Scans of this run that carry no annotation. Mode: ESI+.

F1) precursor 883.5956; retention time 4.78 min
883.5951=1.000 879.6414=0.014 880.6393=0.009 881.5794=0.006 881.6151=0.005.

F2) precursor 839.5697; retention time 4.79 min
839.5701=1.000 836.6227=0.010 835.6237=0.008 837.5522=0.008.

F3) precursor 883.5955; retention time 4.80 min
883.5968=1.000 879.6371=0.012 880.6487=0.009.

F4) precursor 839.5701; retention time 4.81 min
839.5701=1.000 835.6196=0.011 836.6221=0.007 837.5562=0.006.

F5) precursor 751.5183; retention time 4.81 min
751.5182=1.000 749.5062=0.007.

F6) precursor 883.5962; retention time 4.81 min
883.5964=1.000 879.6535=0.014 880.6399=0.009.

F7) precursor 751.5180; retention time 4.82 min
751.5177=1.000.

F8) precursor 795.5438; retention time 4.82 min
795.5436=1.000 791.5996=0.008.

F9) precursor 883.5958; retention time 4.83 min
883.5960=1.000 880.6412=0.009 879.6374=0.008.

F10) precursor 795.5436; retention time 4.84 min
795.5436=1.000 791.5861=0.009.

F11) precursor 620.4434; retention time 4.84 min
620.4428=1.000 540.0042=0.034 617.4250=0.017.

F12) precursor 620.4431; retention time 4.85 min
620.4431=1.000 540.0068=0.024.

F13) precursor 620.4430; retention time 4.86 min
620.4432=1.000 540.0074=0.021.

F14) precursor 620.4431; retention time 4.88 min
620.4428=1.000 540.0078=0.015.

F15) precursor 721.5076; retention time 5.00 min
721.5065=1.000 385.1786=0.015 355.2820=0.011 719.4944=0.009 133.0810=0.008 718.5490=0.007 392.3169=0.007 221.1404=0.007 719.4390=0.005.

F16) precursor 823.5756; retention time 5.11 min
823.5728=1.000 819.5491=0.061 821.7758=0.040 819.5092=0.038 821.5579=0.037 820.5414=0.029 407.2810=0.028 819.6288=0.027 177.1113=0.025 369.2985=0.024 413.9942=0.024 626.6955=0.022 133.0807=0.022 812.9254=0.022.

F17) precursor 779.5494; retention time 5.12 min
779.5475=1.000 133.0823=0.096 177.1100=0.057 775.5253=0.057 221.1393=0.054 89.0551=0.042 777.5276=0.042 380.2857=0.040 776.5192=0.037 146.0913=0.036 336.2533=0.035 212.1330=0.035 124.0782=0.033 188.0997=0.033.

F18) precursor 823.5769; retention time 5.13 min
823.5723=1.000 820.5436=0.049 821.5322=0.041 819.5438=0.040 822.0099=0.033 819.6111=0.027 337.1063=0.026 768.7508=0.025 177.1120=0.024 820.1721=0.024 814.9285=0.024 821.9339=0.023 819.4979=0.022 819.7969=0.022.

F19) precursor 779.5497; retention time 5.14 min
779.5462=1.000 133.0854=0.083 355.2766=0.054 776.5211=0.051 89.0543=0.048 144.0741=0.046 210.1159=0.039 776.8527=0.038 777.7582=0.036 265.1469=0.034 221.1395=0.033 722.5295=0.033 777.5542=0.032 232.1275=0.031.

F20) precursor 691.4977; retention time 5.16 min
691.4958=1.000 133.0839=0.138 177.1113=0.089 146.0919=0.089 89.0559=0.088 124.0775=0.082 102.0648=0.071 689.4312=0.036 87.0378=0.033 221.1353=0.029 232.1308=0.029 155.0978=0.029 166.0867=0.026 689.4650=0.025.

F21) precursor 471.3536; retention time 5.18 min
471.3605=1.000 453.3369=0.328 454.3382=0.107 425.3447=0.077 383.3287=0.069 384.3330=0.046 455.3535=0.046 469.3410=0.039 366.2932=0.027 203.1364=0.021 410.3210=0.020 188.1024=0.020 435.3281=0.020 408.3337=0.019.

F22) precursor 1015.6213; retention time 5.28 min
1015.6126=1.000 133.0850=0.117 177.1105=0.092 1013.8724=0.084 411.3628=0.058 89.0550=0.057 146.0913=0.056 221.1398=0.050 341.3382=0.043 117.0871=0.041 265.1664=0.040 188.1022=0.037 591.4247=0.034 212.1346=0.030.

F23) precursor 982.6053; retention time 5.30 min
982.5961=1.000 133.0831=0.288 177.1100=0.179 89.0553=0.119 980.8667=0.092 221.1362=0.092 124.0766=0.084 146.0909=0.062 131.0692=0.057 166.0880=0.049 117.0860=0.046 212.1320=0.044 309.1951=0.043 341.3438=0.041.

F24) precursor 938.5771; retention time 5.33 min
938.5664=1.000 937.0757=0.219 133.0838=0.145 177.1112=0.140 936.8299=0.100 221.1368=0.076 89.0563=0.054 601.3143=0.053 265.1613=0.050 188.1036=0.050 309.1929=0.047 936.0823=0.042 117.0876=0.041 210.1177=0.038.

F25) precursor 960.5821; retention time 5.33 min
960.5795=1.000 177.1104=0.205 133.0834=0.181 601.3143=0.089 958.0977=0.076 958.8428=0.062 265.1664=0.053 943.5831=0.051 957.6103=0.051 938.5668=0.051 89.0556=0.050 166.0883=0.049 117.0887=0.044 221.1411=0.043.

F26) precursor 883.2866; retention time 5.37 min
883.2845=1.000 133.0833=0.100 177.1114=0.067 89.0557=0.045 221.1349=0.043 117.0888=0.028 881.5679=0.027 880.8045=0.025 881.3121=0.025 155.0959=0.025 210.1165=0.024 254.1441=0.023 872.5264=0.023 881.0544=0.022.

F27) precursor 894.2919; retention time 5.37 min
894.2916=1.000 133.0821=0.112 177.1123=0.054 188.1015=0.047 89.0552=0.042 221.1361=0.041 891.5790=0.034 243.1504=0.033 87.0388=0.033 166.0885=0.032 117.0887=0.030 144.0772=0.030 892.0759=0.030 892.3170=0.028.

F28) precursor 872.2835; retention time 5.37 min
872.2786=1.000 133.0829=0.102 177.1110=0.068 89.0547=0.058 870.7784=0.056 221.1366=0.050 870.5345=0.041 309.1906=0.037 870.2993=0.035 166.0905=0.033 155.0966=0.032 232.1290=0.030 276.1615=0.030 117.0894=0.028.

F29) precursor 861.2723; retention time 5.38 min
861.2697=1.000 177.1100=0.063 133.0840=0.056 89.0549=0.046 859.5498=0.042 117.0871=0.039 87.0395=0.039 859.0482=0.035 146.0913=0.033 265.1645=0.032 858.7917=0.030 168.1049=0.029 210.1146=0.025 221.1380=0.024.

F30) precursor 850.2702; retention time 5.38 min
850.2656=1.000 133.0845=0.117 232.1316=0.067 89.0550=0.062 177.1085=0.057 848.2701=0.050 221.1395=0.036 146.0908=0.035 265.1636=0.035 847.5503=0.034 848.5813=0.033 848.5485=0.032 199.1251=0.031 341.3447=0.031.

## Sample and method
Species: Homo sapiens
MS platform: maXis
Material: skin
Clinical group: healthy
Project: DrugMetabolism
